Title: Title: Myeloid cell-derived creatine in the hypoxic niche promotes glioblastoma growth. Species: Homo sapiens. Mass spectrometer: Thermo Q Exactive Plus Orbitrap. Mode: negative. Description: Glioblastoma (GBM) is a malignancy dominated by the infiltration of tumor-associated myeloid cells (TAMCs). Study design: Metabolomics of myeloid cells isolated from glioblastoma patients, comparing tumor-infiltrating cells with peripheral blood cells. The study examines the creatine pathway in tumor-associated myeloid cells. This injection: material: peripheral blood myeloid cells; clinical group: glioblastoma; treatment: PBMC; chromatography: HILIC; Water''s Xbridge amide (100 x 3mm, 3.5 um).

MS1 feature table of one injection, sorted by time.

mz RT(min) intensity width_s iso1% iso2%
149.9946 8.82 1.1e5 156 - -
118.8993 8.82 4.7e4 24 - -
113.0267 8.82 3.2e4 56 - -
75.0282 8.82 1.9e4 28 - -
112.9880 8.85 2.2e5 14 - -
228.0088 8.85 1.3e5 10 - -
190.0359 8.85 1.3e5 10 - -
85.0299 8.85 1.2e5 16 - -
189.0042 8.85 7.9e4 14 - -
251.0410 8.85 6.4e4 10 - -
135.0507 8.85 5.2e4 46 - -
245.0070 8.85 4.9e4 20 - -
125.9001 8.85 3.1e4 14 - -
254.0155 8.89 2.8e5 14 - -
111.0088 8.89 2.4e5 12 - -
233.0304 8.89 2.3e5 12 - -
211.0016 8.89 1.6e5 10 - -
236.0049 8.89 1.1e5 14 - -
145.0143 8.89 8.8e4 14 - -
147.0299 8.89 5.9e4 70 - -
110.0360 8.89 4.4e4 58 - -
89.0021 8.89 2.4e4 50 - -
177.0406 8.92 1.8e5 16 - -
68.0142 8.92 6.4e4 79 - -
123.9021 8.95 7.2e4 16 - -
165.0230 8.95 3.1e4 30 - -
136.8918 8.95 2.5e4 10 - -
69.0095 8.98 1.6e5 184 - -
91.0312 8.98 7.0e4 20 - -
113.0357 8.98 3.2e4 44 - -
136.0404 8.98 2.7e4 52 - -
119.0203 9.02 3.9e4 38 - -
165.0670 9.02 3.0e4 12 - -
250.9816 9.05 1.3e5 36 - -
120.0125 9.05 7.4e4 38 - -
252.9788 9.05 5.7e4 38 - -
326.0589 9.05 4.6e4 10 - -
269.2123 9.05 4.0e4 40 - -
128.0718 9.05 3.6e4 42 - -
146.9660 9.05 3.5e4 28 - -
144.0126 9.05 2.7e4 46 - -
133.9918 9.05 2.6e4 14 - -
156.9978 9.08 1.7e5 70 - -
91.0312 9.08 8.2e4 24 - -
119.9469 9.08 6.6e4 30 - -
169.0079 9.08 6.0e4 8 - -
264.0580 9.08 3.9e4 8 - -
214.9497 9.08 2.9e4 34 - -
217.0110 9.08 1.8e4 14 - -
141.0227 9.12 6.0e4 42 - -
286.9122 9.12 4.8e4 36 - -
143.9915 9.12 3.8e4 126 - -
166.9839 9.12 3.5e4 52 - -
145.0872 9.12 2.6e4 40 - -
146.0250 9.12 2.3e4 16 - -
119.0385 9.15 2.3e5 115 - -
141.0204 9.15 1.2e5 10 - -
102.0560 9.15 1.1e5 54 - -
119.0816 9.15 4.0e4 50 - -
125.0245 9.15 3.7e4 52 - -
133.0143 9.15 2.8e4 20 - -
94.0387 9.15 2.8e4 22 - -
352.8625 9.15 2.3e4 20 - -
155.0827 9.15 2.2e4 24 - -
196.9944 9.18 6.4e4 44 - -
171.1391 9.18 2.8e4 42 - -
242.1763 9.18 2.1e4 22 - -
262.9550 9.18 1.9e4 26 - -
122.0425 9.18 1.5e4 14 - -
165.0406 9.22 1.4e5 14 - -
245.0432 9.22 1.2e5 8 - -
173.0820 9.22 9.6e4 20 - -
330.9566 9.25 2.8e4 22 - -
92.9280 9.29 2.9e5 14 - -
124.0075 9.29 2.6e5 8 - -
110.8989 9.29 2.5e5 8 - -
173.0044 9.29 2.2e5 36 - -
130.9573 9.29 1.9e5 44 - -
210.9317 9.29 1.5e5 36 - -
94.9251 9.29 1.4e5 26 - -
119.0000 9.29 1.0e5 50 - -
284.2678 9.29 5.1e4 56 - -
209.9343 9.29 4.4e4 32 - -
173.9575 9.29 2.7e4 32 - -
96.9219 9.29 2.2e4 26 - -
106.0410 9.29 2.1e4 36 - -
119.0307 9.32 2.4e5 54 - -
99.0062 9.32 1.6e5 52 - -
158.8467 9.32 9.5e4 8 - -
60.0199 9.32 6.8e4 16 - -
220.9962 9.32 2.1e4 26 - -
136.9912 9.35 9.1e4 147 - -
95.0251 9.35 3.9e4 52 - -
232.9247 9.35 2.2e4 20 - -
116.9287 9.35 2.0e4 16 - -
100.9855 9.35 1.7e4 18 - -
157.1234 9.39 3.3e4 38 - -
293.0289 9.39 3.2e4 30 - -
87.0454 9.39 2.0e4 12 - -
175.0612 9.39 2.0e4 16 - -
132.8679 9.42 2.6e5 32 - -
134.8651 9.42 1.9e5 26 - -
126.9050 9.42 1.5e5 66 - -
136.8631 9.42 8.9e4 24 - -
123.9020 9.42 7.1e4 18 - -
122.0224 9.42 5.9e4 46 - -
118.8992 9.42 4.4e4 34 - -
99.0086 9.42 3.5e4 18 - -
241.0307 9.42 2.5e4 34 - -
60.9930 9.42 2.5e4 40 - -
214.9497 9.42 2.3e4 14 - -
148.0439 9.45 9.1e4 57 - -
119.0394 9.49 2.3e5 177 - -
63.9623 9.49 5.5e4 10 - -
113.0550 9.49 4.8e4 111 - -
133.0144 9.49 2.7e4 12 - -
165.0230 9.49 2.6e4 8 - -
100.0038 9.49 2.4e4 12 - -
205.9896 9.52 8.6e4 10 - -
91.0312 9.52 6.9e4 22 - -
190.0156 9.52 6.7e4 8 - -
110.0082 9.52 6.4e4 8 - -
141.0227 9.52 6.2e4 10 - -
60.0198 9.52 5.3e4 8 - -
119.0423 9.52 4.8e4 35 - -
74.9620 9.52 2.3e4 34 - -
119.0312 9.55 1.8e5 39 - -
120.0350 9.55 6.3e4 149 - -
135.9711 9.55 3.2e4 38 - -
195.0512 9.59 1.7e5 8 - -
165.0406 9.59 8.7e4 12 - -
141.0114 9.59 5.5e4 12 - -
196.9842 9.59 3.4e4 36 - -
93.3479 9.59 2.3e4 8 - -
119.0306 9.62 2.1e5 43 - -
94.9806 9.62 1.6e5 50 - -
65.0145 9.62 1.0e5 60 - -
119.0694 9.62 9.6e4 32 - -
130.0622 9.65 2.7e5 10 - -
161.0455 9.65 1.0e5 59 - -
90.0189 9.65 8.4e4 10 - -
148.0615 9.68 9.4e4 43 - -
156.9819 9.72 2.8e5 17 - -
156.7833 9.72 2.3e5 17 - -
215.0149 9.72 1.3e5 25 - -
156.9681 9.72 1.2e5 19 - -
212.9575 9.72 1.1e5 17 - -
145.0145 9.72 8.6e4 8 - -
412.9571 9.72 5.2e4 15 - -
158.9702 9.75 2.2e5 23 - -
120.0166 9.75 7.9e4 15 - -
454.9002 9.75 7.9e4 17 - -
126.0561 9.75 5.1e4 19 - -
506.8884 9.78 1.9e5 15 - -
434.9485 9.78 1.9e5 13 - -
434.2662 9.78 1.8e5 10 - -
180.0878 9.78 1.8e5 31 - -
240.9523 9.78 1.8e5 13 - -
156.9796 9.78 1.7e5 17 - -
197.0488 9.78 1.5e5 19 - -
338.9297 9.78 1.3e5 13 - -
648.8573 9.78 1.1e5 13 - -
160.9930 9.78 9.6e4 17 - -
552.8761 9.78 9.4e4 11 - -
394.8786 9.78 9.4e4 15 - -
114.9803 9.78 9.2e4 19 - -
190.0116 9.78 8.6e4 15 - -
119.0001 9.78 8.4e4 21 - -
143.1078 9.78 7.0e4 27 - -
301.0519 9.78 6.8e4 10 - -
217.0116 9.78 6.1e4 12 - -
159.9652 9.78 5.4e4 21 - -
121.0140 9.78 4.5e4 10 - -
452.9017 9.82 2.9e5 15 - -
354.9257 9.82 2.7e5 13 - -
294.9031 9.82 2.5e5 19 - -
312.9327 9.82 2.5e5 11 - -
328.9007 9.82 2.3e5 13 - -
686.8156 9.82 1.9e5 13 - -
550.8969 9.82 1.9e5 13 - -
646.8788 9.82 1.6e5 11 - -
230.9234 9.82 1.4e5 11 - -
330.8984 9.82 1.1e5 13 - -
135.0452 9.82 1.0e5 179 - -
338.9694 9.82 8.4e4 17 - -
532.9247 9.82 6.5e4 17 - -
110.0360 9.82 5.4e4 17 - -
286.8899 9.82 5.3e4 19 - -
392.8807 9.85 2.8e5 15 - -
550.8777 9.85 2.1e5 13 - -
137.9964 9.85 1.8e5 21 - -
156.9693 9.85 1.7e5 8 - -
187.0015 9.85 1.6e5 19 - -
157.0037 9.85 1.6e5 15 - -
157.0606 9.85 1.4e5 19 - -
143.9704 9.85 1.4e5 15 - -
97.9769 9.85 1.3e5 13 - -
588.8354 9.85 1.3e5 11 - -
180.0377 9.85 1.2e5 17 - -
157.0118 9.85 1.2e5 15 - -
